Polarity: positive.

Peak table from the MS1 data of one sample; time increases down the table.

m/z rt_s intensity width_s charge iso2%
451.023 162 7.0e3 2 - -
450.822 162 6.6e3 2 - -
751.026 162 6.6e3 2 3 -
573.007 162 6.2e3 2 - -
349.535 162 3.4e3 2 3 -
580.297 162 3.2e3 2 3 -
575.303 162 3.2e3 1 3 -
255.942 162 1.4e4 4 - -
407.186 162 9.6e3 2 - -
572.323 162 7.4e3 2 3 -
330.202 162 5.2e3 2 - -
373.842 162 4.9e3 1 - -
429.171 162 4.4e3 2 - -
650.359 162 3.6e3 1 - -
429.747 162 3.5e3 2 - -
402.235 162 3.1e3 2 - -
345.185 162 9.7e3 3 2 -
437.866 162 7.6e3 2 3 -
429.499 162 4.6e3 2 2 -
615.831 162 4.0e3 2 - -
346.192 162 3.8e3 3 - -
524.864 162 3.7e3 2 - -
328.649 162 3.6e3 1 - -
759.171 162 3.5e3 2 - -
861.446 162 3.4e3 2 - -
328.902 162 3.3e3 2 - -
646.587 163 1.3e4 2 2 -
646.340 163 1.0e4 2 2 -
620.328 163 5.6e3 2 - -
517.473 163 5.3e3 2 - -
525.063 163 4.7e3 2 - -
655.825 163 4.5e3 2 2 -
620.081 163 4.1e3 2 2 -
481.245 163 5.5e3 2 - -
126.989 163 4.8e3 32 - -
656.073 163 4.7e3 2 - -
480.997 163 4.2e3 2 2 -
475.723 163 3.9e3 2 - -
486.754 163 3.3e3 2 - -
628.340 163 1.5e4 2 3 -
511.759 163 1.4e4 2 - -
413.976 163 1.3e4 2 2 -
511.507 163 1.3e4 2 2 -
377.179 163 1.0e4 2 3 -
681.672 163 7.6e3 2 3 -
257.975 163 4.8e3 2 - -
472.260 163 4.6e3 2 - -
218.974 163 4.5e3 10 - -
449.239 163 3.9e3 2 - -
457.787 163 3.8e3 2 - -
668.352 163 3.7e3 3 2 -
629.340 163 3.7e3 2 - -
512.258 163 3.6e3 2 - -
475.579 163 3.5e3 2 3 -
641.320 163 3.5e3 2 - -
521.242 163 3.1e3 2 - -
859.524 163 3.1e3 2 - -
414.225 164 1.1e4 2 - -
534.888 164 8.8e3 2 - -
723.865 164 8.6e3 2 2 -
579.297 164 8.3e3 2 - -
586.312 164 7.5e3 2 3 -
564.277 164 7.4e3 3 3 -
423.465 164 7.2e3 3 2 -
535.090 164 7.1e3 2 - -
423.713 164 7.0e3 3 - -
723.610 164 6.3e3 3 1 -
534.687 164 5.4e3 2 - -
668.603 164 4.7e3 3 2 -
565.271 164 4.5e3 3 2 -
579.488 164 4.5e3 3 - -
465.919 164 4.1e3 2 3 -
578.805 164 4.0e3 2 - -
579.090 164 4.0e3 2 - -
560.291 164 3.9e3 2 - -
299.827 164 3.8e3 2 - -
236.073 164 3.6e3 3 - -
827.440 164 3.5e3 2 - -
579.692 164 3.1e3 2 - -
505.933 164 1.2e4 3 3 -
421.754 164 4.2e3 3 - -
440.237 164 3.9e3 2 - -
439.987 164 3.8e3 2 - -
276.790 164 3.4e3 2 - -
834.438 164 1.7e4 2 - -
394.873 164 9.9e3 2 3 -
436.447 164 5.8e3 3 2 -
478.239 164 4.1e3 2 - -
467.465 164 3.9e3 2 - -
467.217 164 3.9e3 2 - -
591.805 164 3.9e3 3 - -
256.954 164 3.3e3 11 - -
427.715 164 3.2e3 2 - -
447.565 165 1.2e4 2 3 -
540.800 165 7.9e3 2 - -
540.554 165 6.1e3 2 2 -
581.598 165 5.6e3 2 3 -
852.916 165 4.6e3 2 2 -
236.070 165 3.5e3 4 - -
671.344 165 3.2e3 2 - -
844.926 165 3.1e3 2 1 -
538.530 165 6.9e3 2 2 -
468.755 165 4.7e3 2 - -
563.624 165 4.6e3 2 3 -
436.697 165 4.5e3 3 - -
522.777 165 3.6e3 2 2 -
415.253 165 1.2e4 2 - -
538.783 165 8.1e3 2 - -
400.769 165 6.1e3 2 2 -
118.122 165 5.5e3 4 - -
453.207 165 4.1e3 2 - -
431.233 165 3.7e3 2 - -
300.199 166 1.2e4 2 2 -
514.804 166 1.1e4 3 2 -
499.265 166 5.1e3 2 3 -
525.867 166 4.2e3 1 - -
255.942 166 1.3e4 7 - -
343.130 166 9.3e3 2 - -
403.252 166 6.9e3 2 - -
239.966 166 6.8e3 14 - -
215.092 166 5.0e3 30 - -
282.903 166 3.1e3 10 - -
552.248 167 8.8e3 2 2 -
381.148 167 7.0e3 2 3 -
571.218 167 6.9e3 2 2 -
277.802 167 5.8e3 1 - -
793.440 167 4.6e3 2 - -
507.933 167 3.8e3 3 3 -
536.789 167 3.7e3 2 - -
680.355 167 3.7e3 2 - -
356.683 167 3.4e3 2 - -
593.331 167 3.3e3 3 - -
752.889 167 1.0e4 2 2 -
514.912 167 7.8e3 2 - -
416.203 167 6.9e3 2 - -
657.091 167 4.1e3 3 - -
515.580 167 3.6e3 2 - -
386.436 167 3.3e3 2 - -
255.010 167 3.2e3 29 - -
248.220 167 1.5e4 3 - -
663.884 167 1.1e4 2 2 -
617.644 167 7.9e3 3 - -
639.627 167 7.9e3 2 3 -
455.574 167 6.1e3 2 3 -
644.990 167 4.6e3 2 3 -
441.788 167 4.6e3 2 - -
513.301 167 4.3e3 5 3 -
882.569 167 3.5e3 2 - -
403.859 167 8.3e3 2 3 -
507.262 167 7.0e3 2 2 -
446.258 167 5.9e3 3 1 50
630.295 167 5.1e3 2 3 -
925.961 167 3.9e3 2 2 -
472.974 167 3.8e3 2 - -
537.038 167 3.7e3 3 - -
741.142 167 3.5e3 2 - -
626.296 167 3.3e3 1 - -
495.766 167 3.1e3 2 2 -
568.045 168 1.6e4 2 - -
756.725 168 1.3e4 2 3 -
567.800 168 1.3e4 2 2 -
457.202 168 1.2e4 2 2 -
542.286 168 1.1e4 3 2 -
423.185 168 9.9e3 2 3 -
451.215 168 9.8e3 2 - -
537.285 168 8.4e3 2 - -
577.535 168 8.1e3 2 2 -
522.631 168 7.5e3 3 3 -
617.791 168 6.6e3 2 - -
541.538 168 5.1e3 2 2 -
875.444 168 4.5e3 2 1 -
634.267 168 4.4e3 2 1 -
473.218 168 4.3e3 2 - -
568.550 168 4.2e3 2 - -
462.029 168 3.9e3 2 - -
575.305 168 3.9e3 2 - -
462.433 168 3.5e3 1 - -
305.139 168 3.2e3 2 - -
769.371 168 3.2e3 2 3 -
794.437 168 9.0e3 3 1 -
589.783 168 8.4e3 3 2 -
590.034 168 8.0e3 2 - -
438.229 168 7.0e3 3 2 -
447.599 168 4.7e3 2 3 -
245.135 168 4.5e3 2 - -
544.622 168 4.4e3 3 3 -
535.267 168 3.9e3 2 - -
694.361 168 3.8e3 3 - -
683.360 168 3.3e3 3 - -
555.364 168 3.2e3 2 - -
447.748 168 3.1e3 1 - -
525.780 168 1.0e4 2 - -
525.530 168 8.3e3 2 - -
700.366 168 7.4e3 2 3 -
250.605 168 6.5e3 2 - -
926.939 168 4.8e3 1 2 -
926.683 168 4.7e3 3 2 -
463.975 168 4.7e3 3 - -
624.454 168 3.9e3 3 2 -
530.109 169 1.8e4 3 - -
